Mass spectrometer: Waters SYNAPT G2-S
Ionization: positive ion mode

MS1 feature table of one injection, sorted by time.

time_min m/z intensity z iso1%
10.80 844.942 3.5e3 - -
10.80 837.982 2.9e3 - -
11.01 366.138 7.3e3 - -
11.01 827.012 4.9e3 - -
11.01 827.269 4.5e3 - -
11.01 847.886 3.7e3 - -
11.01 814.333 3.5e3 - -
11.01 827.968 2.6e3 - -
11.09 173.132 5.2e3 - -
11.09 849.396 4.8e3 - -
11.09 828.044 3.9e3 - -
11.09 831.999 3.8e3 - -
11.09 841.814 3.8e3 - -
11.09 848.124 3.8e3 - -
11.09 819.397 3.3e3 - -
11.09 808.687 3.0e3 - -
11.09 836.903 2.7e3 - -
11.16 491.330 8.9e3 - -
11.16 375.212 6.6e3 - -
11.16 500.376 5.7e3 - -
11.16 848.426 4.6e3 - -
11.16 848.908 4.0e3 - -
11.16 821.178 3.7e3 - -
11.16 840.976 3.6e3 - -
11.16 814.419 3.2e3 - -
11.16 839.443 3.1e3 - -
11.16 847.591 2.9e3 - -
11.16 842.939 2.8e3 - -
11.16 849.696 2.7e3 - -
11.24 245.153 9.2e3 - -
11.24 175.148 4.4e3 - -
11.24 839.597 4.2e3 - -
11.24 834.943 3.7e3 - -
11.24 255.210 3.5e3 - -
11.30 303.231 8.0e3 - -
11.30 814.550 4.4e3 - -
11.39 377.228 7.4e3 - -
11.39 838.555 4.5e3 - -
11.45 411.323 8.9e3 - -
11.45 399.323 8.3e3 - -
11.45 421.310 7.3e3 - -
11.45 425.302 6.8e3 - -
11.45 187.148 6.1e3 - -
11.45 417.334 5.7e3 - -
11.45 533.278 4.7e3 - -
11.45 577.276 3.3e3 - -
11.45 211.148 3.1e3 - -
11.51 475.337 5.8e3 - -
11.51 381.313 5.6e3 - -
11.51 145.101 5.3e3 - -
11.51 189.163 3.8e3 - -
11.51 215.179 3.4e3 - -
11.51 247.168 3.2e3 - -
11.51 537.279 2.2e3 - -
11.51 197.132 1.9e3 - -
11.59 558.313 6.9e3 1 43
11.59 534.282 6.6e3 - -
11.59 355.187 6.3e3 - -
11.59 161.132 5.0e3 - -
11.59 469.327 4.8e3 - -
11.59 221.152 4.0e3 - -
11.66 595.283 2.9e3 - -
11.66 351.214 2.0e3 - -
11.66 847.840 2.0e3 - -
11.74 631.343 7.2e3 - -
11.74 271.205 5.6e3 - -
11.74 339.288 5.4e3 - -
11.74 597.337 5.0e3 - -
11.74 149.132 4.6e3 - -
11.74 451.282 4.1e3 - -
11.74 843.864 3.7e3 - -
11.74 669.321 3.3e3 - -
11.74 456.318 3.1e3 - -
11.74 569.304 1.4e3 - -
11.80 369.278 9.2e3 - -
11.80 431.314 7.9e3 - -
11.80 469.292 6.2e3 - -
11.80 475.281 4.0e3 - -
11.80 395.293 3.7e3 - -
11.80 532.299 3.7e3 - -
11.80 253.195 3.7e3 - -
11.80 416.324 3.5e3 - -
11.80 843.456 3.3e3 - -
11.80 585.335 3.2e3 - -
11.80 401.229 2.9e3 - -
11.80 427.319 2.7e3 - -
11.80 443.313 2.6e3 - -
11.88 471.343 7.9e3 - -
11.88 556.297 7.9e3 - -
11.88 491.111 7.1e3 - -
11.88 560.331 6.6e3 1 50
11.88 606.314 6.2e3 - -
11.88 357.203 6.2e3 - -
11.88 453.331 5.5e3 - -
11.88 582.313 4.6e3 - -
11.88 399.212 4.1e3 - -
11.88 621.298 3.2e3 - -
11.88 333.204 2.6e3 - -
11.88 273.006 2.5e3 - -
11.88 345.203 2.5e3 - -
11.88 413.266 2.1e3 - -
11.88 805.554 1.9e3 - -
11.88 303.195 1.8e3 - -
11.95 611.318 7.9e3 - -
11.95 315.053 6.8e3 - -
11.95 350.253 5.9e3 - -
11.95 194.959 5.1e3 - -
11.95 196.975 3.5e3 - -
11.95 325.215 3.1e3 - -
11.95 341.208 3.0e3 - -
11.95 581.306 2.8e3 - -
11.95 551.294 1.6e3 - -
12.01 107.086 4.4e3 - -
12.01 379.298 2.1e3 - -
12.01 118.065 2.0e3 - -
12.09 536.331 9.2e3 - -
12.09 379.244 5.4e3 - -
12.09 339.193 5.3e3 - -
12.09 315.195 5.0e3 - -
12.09 253.996 4.9e3 - -
12.09 361.200 3.3e3 - -
12.09 496.337 2.9e3 - -
12.09 754.532 2.6e3 - -
12.15 383.219 8.2e3 - -
12.15 492.306 7.4e3 - -
12.15 285.221 6.8e3 - -
12.15 307.188 6.4e3 - -
12.15 808.576 6.0e3 - -
12.15 321.241 3.7e3 - -
12.15 822.540 3.1e3 - -
12.15 343.225 3.1e3 - -
12.15 226.985 2.2e3 - -
12.15 213.970 2.2e3 - -
12.15 149.096 1.1e3 - -
12.24 399.327 9.2e3 - -
12.24 653.326 7.0e3 - -
12.24 289.215 5.1e3 - -
12.24 498.258 4.9e3 - -
12.24 570.281 3.6e3 - -
12.24 139.988 2.7e3 - -
12.24 100.957 2.0e3 - -
12.24 308.090 1.4e3 - -
12.30 645.293 3.2e3 - -
12.30 797.537 2.6e3 - -
12.30 494.292 2.0e3 - -
12.30 238.077 1.2e3 - -
12.38 562.289 7.2e3 - -
12.38 383.329 6.0e3 - -
12.38 584.293 4.5e3 - -
12.38 148.533 2.8e3 - -
12.44 482.322 7.9e3 - -
12.44 485.285 6.2e3 - -
12.44 117.070 3.1e3 - -
12.44 129.070 1.7e3 - -
12.50 544.264 8.1e3 1 33
12.59 547.348 8.5e3 - -
12.59 527.331 7.2e3 - -
12.65 524.368 2.9e3 - -
12.73 240.097 8.7e3 - -
12.73 166.063 3.6e3 - -
12.80 527.315 4.1e3 - -
12.88 258.110 6.8e3 - -
12.88 739.452 3.3e3 - -
13.09 479.262 8.9e3 - -
13.09 155.010 5.7e3 - -
13.09 261.221 4.1e3 - -
13.09 431.276 2.9e3 - -
13.15 508.301 8.6e3 1 36
13.15 240.233 2.2e3 - -
13.15 844.601 2.0e3 - -
13.23 241.195 8.7e3 - -
13.23 567.320 8.0e3 - -
13.23 135.117 7.9e3 - -
13.23 421.269 6.5e3 - -
13.23 121.101 6.1e3 - -
13.23 772.582 5.6e3 - -
13.23 149.132 4.3e3 - -
13.23 129.068 4.0e3 - -
13.23 846.557 3.7e3 - -
13.23 199.148 2.9e3 - -
13.23 839.555 2.7e3 - -
13.23 628.534 2.6e3 - -
13.23 809.512 2.4e3 - -
13.23 834.614 2.3e3 - -
13.23 843.589 1.6e3 - -
13.29 660.418 9.0e3 - -
13.29 215.179 7.3e3 - -
13.29 814.557 4.5e3 - -
13.29 131.086 4.2e3 - -
13.29 227.179 4.0e3 - -
13.29 213.164 3.6e3 - -
13.29 243.210 3.6e3 - -
13.29 812.535 3.5e3 - -
13.29 847.545 3.3e3 - -
13.29 283.205 3.3e3 - -
13.29 177.164 3.3e3 - -
13.29 118.065 3.1e3 - -
13.29 157.101 3.0e3 - -
13.38 758.612 6.1e3 - -
13.38 429.317 4.9e3 - -
